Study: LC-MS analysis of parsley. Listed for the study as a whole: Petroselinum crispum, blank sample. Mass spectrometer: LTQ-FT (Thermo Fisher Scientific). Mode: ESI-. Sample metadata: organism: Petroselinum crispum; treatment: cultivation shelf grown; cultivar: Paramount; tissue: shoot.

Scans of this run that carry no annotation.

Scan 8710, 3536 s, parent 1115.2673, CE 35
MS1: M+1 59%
MAJOR, above 15% of base peak: [1072.0480 1070.9873 1028.2994 1027.2512]
MINOR, below 15%: [1055.1993 932.9209]

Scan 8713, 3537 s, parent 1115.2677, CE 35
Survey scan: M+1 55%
MAJOR, above 15% of base peak: [1071.1091 1027.1931]
MINOR, below 15%: [1097.4670 1096.7804 1069.2727 1067.7073 1029.0378 984.7522 703.0070 551.2977]

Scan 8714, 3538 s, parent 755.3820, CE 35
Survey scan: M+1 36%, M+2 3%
MAJOR, above 15% of base peak: [711.5787]

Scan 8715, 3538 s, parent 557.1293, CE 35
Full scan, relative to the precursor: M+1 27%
MAJOR, above 15% of base peak: [515.3571 514.7027]
MINOR, below 15%: [541.1354 513.1538 473.3317 463.2971 349.2880]

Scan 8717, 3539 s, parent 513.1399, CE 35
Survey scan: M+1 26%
MAJOR, above 15% of base peak: [470.3208 368.1538 367.1928 350.1675 349.1408 164.0591 163.0847]
MINOR, below 15%: [492.3073 469.3264 410.4364]

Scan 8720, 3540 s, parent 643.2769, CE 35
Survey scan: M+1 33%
MAJOR, above 15% of base peak: [611.3185 567.2966 520.2497]
MINOR, below 15%: [610.4030 599.2841 570.3370 525.3718 510.4976 507.2262 488.2121 448.3967 444.2522 402.3724]

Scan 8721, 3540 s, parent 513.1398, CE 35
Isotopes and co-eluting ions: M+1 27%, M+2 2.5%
MAJOR, above 15% of base peak: [470.3777 469.6979 368.1329 367.2192 350.1503 349.1584 164.0491 162.9800]

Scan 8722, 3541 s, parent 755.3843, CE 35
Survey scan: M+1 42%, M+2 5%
MAJOR, above 15% of base peak: [711.4769]

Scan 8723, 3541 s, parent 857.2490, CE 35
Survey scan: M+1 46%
MAJOR, above 15% of base peak: [813.3442]
MINOR, below 15%: [839.2180 812.2812 761.6296]

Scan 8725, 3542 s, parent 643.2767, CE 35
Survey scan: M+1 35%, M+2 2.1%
MAJOR, above 15% of base peak: [611.3423 610.5031 567.3215 520.2457]
MINOR, below 15%: [599.1710 570.2537 525.3104 507.2498 488.2316 448.3159 444.2562 402.3251]

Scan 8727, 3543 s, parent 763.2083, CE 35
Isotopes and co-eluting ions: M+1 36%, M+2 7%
MAJOR, above 15% of base peak: [719.1950]
MINOR, below 15%: [617.1907]

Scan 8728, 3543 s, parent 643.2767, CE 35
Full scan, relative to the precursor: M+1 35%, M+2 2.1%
MAJOR, above 15% of base peak: [612.3997 611.3278 568.3384 567.3458 521.3233 520.3137]
MINOR, below 15%: [600.3220 599.2784 571.4492 570.4203 526.4507 525.3785 508.3530 507.2842 489.1639 488.2538 476.3129 449.3010 448.3079 445.3366 444.3040 403.3274 402.3068]

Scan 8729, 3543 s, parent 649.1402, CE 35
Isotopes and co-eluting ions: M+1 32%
MAJOR, above 15% of base peak: [632.4617 631.2327 622.3284 614.1193 606.3671 604.5311 603.5089 564.4678 562.7720 551.3513 547.2112 531.4963 528.1871 527.5726 518.2209 511.4981 493.0930 492.2254 487.5323 420.4869 273.1652 240.1914]
MINOR, below 15%: [618.7782 593.3535 589.0936 559.9813 546.3554 526.8599 494.3853 477.6950 458.1947 383.2545 364.1359 329.6510 317.2345 298.0324]

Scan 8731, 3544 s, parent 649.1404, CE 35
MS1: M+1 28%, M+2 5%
MAJOR, above 15% of base peak: [631.2426 630.3340 613.1286 611.0367 605.3415 563.1436 527.2043]
MINOR, below 15%: [617.3398 616.5979 604.3746 603.2855 591.0865 588.3015 577.0643 573.3567 553.4138 547.2853 546.4499 537.1010 534.4183 516.5147 507.3867 504.8499 502.3434 487.3818 486.7231 483.7334 479.3736 465.8223 453.3120 417.3458 399.0938 345.2380 325.2935 321.3646 313.2006]

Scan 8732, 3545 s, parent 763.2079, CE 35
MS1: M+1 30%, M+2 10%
MAJOR, above 15% of base peak: [719.1806]

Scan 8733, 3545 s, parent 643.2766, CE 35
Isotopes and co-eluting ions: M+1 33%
MAJOR, above 15% of base peak: [612.4019 611.3422 568.3860 567.3856 525.4247 521.2927 520.2968]
MINOR, below 15%: [600.4219 599.1763 571.4238 570.3340 526.3613 508.3171 507.2459 489.3121 488.3054 449.3796 448.3628 445.3025 444.2816 403.2915 402.2535]

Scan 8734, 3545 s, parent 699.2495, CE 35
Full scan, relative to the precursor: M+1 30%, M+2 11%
MAJOR, above 15% of base peak: [655.3316]

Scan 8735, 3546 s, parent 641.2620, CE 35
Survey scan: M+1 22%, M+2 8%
MAJOR, above 15% of base peak: [609.2731 565.3784]
MINOR, below 15%: [597.2746 509.5506 447.2866]

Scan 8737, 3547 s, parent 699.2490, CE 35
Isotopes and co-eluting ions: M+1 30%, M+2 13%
MAJOR, above 15% of base peak: [655.3132]

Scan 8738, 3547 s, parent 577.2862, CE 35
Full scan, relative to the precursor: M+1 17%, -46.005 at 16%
MAJOR, above 15% of base peak: [559.5119 533.3989 531.3240 429.4393 311.0915 299.2209 239.2390]
MINOR, below 15%: [547.0545 519.5399 487.1898 476.1008 475.3904 472.2079 462.4794 417.1692 413.3450 374.2273 295.3256 293.1826 273.2214 253.0196 177.0300 163.1284]

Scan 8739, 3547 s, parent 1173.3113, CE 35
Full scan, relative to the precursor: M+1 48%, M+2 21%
MAJOR, above 15% of base peak: [1129.2437]
MINOR, below 15%: [1129.9346 1087.1738 965.4149 700.7957]

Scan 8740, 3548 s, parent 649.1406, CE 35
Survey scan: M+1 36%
MAJOR, above 15% of base peak: [631.2845 630.1053 627.7265 617.9996 617.1924 606.4023 605.3372 603.6580 564.2358 528.3594 527.3946 476.8743 321.0212]
MINOR, below 15%: [632.2105 624.5096 616.1302 613.4351 607.6948 599.3301 588.2231 553.2486 540.4413 534.2538 518.3234 492.1297 473.7054 463.4512 450.0192 440.2122 407.0702 396.7899 328.2236 308.2913 301.3051 256.0959 219.2598]

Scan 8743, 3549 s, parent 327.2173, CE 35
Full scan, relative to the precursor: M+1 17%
MAJOR, above 15% of base peak: [309.2468 291.2689 229.2017 221.1560 211.1317 171.0755]
MINOR, below 15%: [273.3021 269.2015 251.2768 239.1967 209.1771 193.2184 183.0638]

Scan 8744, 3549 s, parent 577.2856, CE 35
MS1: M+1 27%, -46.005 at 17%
MAJOR, above 15% of base peak: [561.1392 559.4557 558.0992 539.3276 533.6121 531.3514 496.6024 493.0341 437.5175 429.4055]
MINOR, below 15%: [560.4052 541.4733 517.3079 451.2042 446.1927 432.1702 417.2923 415.1528 331.2964 301.1832 253.2141 227.1033]

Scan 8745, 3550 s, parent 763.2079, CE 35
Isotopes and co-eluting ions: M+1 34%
MAJOR, above 15% of base peak: [720.2888 719.5334]
MINOR, below 15%: [746.3174 742.2426 618.1766]

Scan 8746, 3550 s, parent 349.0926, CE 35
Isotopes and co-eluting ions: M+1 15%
MAJOR, above 15% of base peak: [201.0860 162.9002 145.0199 119.0022]
MINOR, below 15%: [331.2668 330.2728 307.0847 305.1056 289.1954 187.1331]

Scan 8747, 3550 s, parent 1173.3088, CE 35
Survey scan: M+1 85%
MAJOR, above 15% of base peak: [1129.2872]

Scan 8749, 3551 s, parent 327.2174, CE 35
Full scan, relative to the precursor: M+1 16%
MAJOR, above 15% of base peak: [309.3445 291.2495 239.1973 229.1356 221.1343 211.1670 171.1107]
MINOR, below 15%: [273.2227 269.2559 247.2210 227.2013 209.1668 200.9748 197.1516 193.2102 185.1902 183.1399 165.0340 155.1580]

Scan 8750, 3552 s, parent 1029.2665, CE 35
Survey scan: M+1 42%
MAJOR, above 15% of base peak: [985.2401]
MINOR, below 15%: [1010.9059 997.3849 970.5553 821.1035]

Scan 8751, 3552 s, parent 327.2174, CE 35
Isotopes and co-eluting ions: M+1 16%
MAJOR, above 15% of base peak: [309.2373 292.2870 291.2835 230.2090 229.1326 221.0897 211.1939 209.1001 171.1330]
MINOR, below 15%: [310.3421 273.2532 247.2394 240.2582 239.2161 227.1315 222.2191 212.1736 193.1374 185.2186 183.2035 172.1084 165.1902 155.0809]

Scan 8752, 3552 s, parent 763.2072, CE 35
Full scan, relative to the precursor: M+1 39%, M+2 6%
MAJOR, above 15% of base peak: [720.1398]
MINOR, below 15%: [742.1170 719.1670 618.3433]

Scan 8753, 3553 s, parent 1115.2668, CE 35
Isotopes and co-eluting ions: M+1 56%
MAJOR, above 15% of base peak: [1073.0753 1029.2161 1028.2179]
MINOR, below 15%: [1031.0791 1027.2842 804.1503]

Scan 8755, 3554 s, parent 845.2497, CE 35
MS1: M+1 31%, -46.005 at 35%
MAJOR, above 15% of base peak: [827.5439 801.4428 800.3766 798.7845 791.0189 785.1187 782.4175 781.2491 772.3686 757.4149 721.0817 695.2236 664.1685 606.1868 601.3834 587.3359 545.3643 515.2964 500.1204]
MINOR, below 15%: [826.3289 816.5916 815.2327 813.1902 769.5353 753.7824 719.5646 700.4216 693.4298 688.1004 669.5202 667.2010 617.4948 589.3587 563.2997 306.0538 304.1720]

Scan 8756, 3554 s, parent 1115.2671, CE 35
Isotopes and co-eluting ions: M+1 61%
MAJOR, above 15% of base peak: [1073.2114 1029.2792 1028.1403]
MINOR, below 15%: [1099.2544 1072.4806 1031.1515 864.4635]

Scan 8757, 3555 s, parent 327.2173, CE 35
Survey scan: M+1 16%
MAJOR, above 15% of base peak: [309.2304 292.3264 291.2200 239.1317 230.1307 229.1197 221.1141 212.1847 211.1364 209.1013 171.0682]
MINOR, below 15%: [310.3147 274.3054 273.2034 248.2946 247.2300 240.2405 222.1916 210.1788 201.1605 193.1712 185.1650 184.1537 183.1028 177.1702 172.1475 155.1133]

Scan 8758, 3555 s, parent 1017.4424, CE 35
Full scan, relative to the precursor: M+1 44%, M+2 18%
MAJOR, above 15% of base peak: [1000.7928 999.7576 895.5079 797.1063 687.4872 635.2334 629.2183 611.2175 607.3573 429.4729 323.3656]
MINOR, below 15%: [872.2406 815.3649 723.4208 615.0769]

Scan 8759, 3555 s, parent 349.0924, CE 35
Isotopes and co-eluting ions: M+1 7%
MAJOR, above 15% of base peak: [201.0791 162.9559 144.9630]
MINOR, below 15%: [331.3072 330.0756 307.0815 305.0569 217.0627 186.9790 120.9633 119.0120 116.9462]

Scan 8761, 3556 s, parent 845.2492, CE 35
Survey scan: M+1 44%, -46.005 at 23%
MAJOR, above 15% of base peak: [827.3994 822.6323 803.7281 801.4706 800.4683 669.3201 587.2451 573.4333 547.2236 545.3486 521.3441 471.2862 427.3188]
MINOR, below 15%: [826.4296 813.2300 782.0733 759.4282 756.4764 699.3117 683.0317 668.2287 642.2048 630.0627 611.3689 597.3714 564.4161 563.0121 539.4559 508.7512 468.2533 420.1416 337.1405 333.1384 284.1527]

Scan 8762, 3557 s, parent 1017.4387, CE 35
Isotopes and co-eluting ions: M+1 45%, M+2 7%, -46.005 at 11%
MAJOR, above 15% of base peak: [999.5172 989.1851 975.5090 791.1821 718.2821 689.0076 686.2083 581.8194 564.4718 524.2461]

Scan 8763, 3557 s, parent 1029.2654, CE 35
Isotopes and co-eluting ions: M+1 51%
MAJOR, above 15% of base peak: [985.2284]
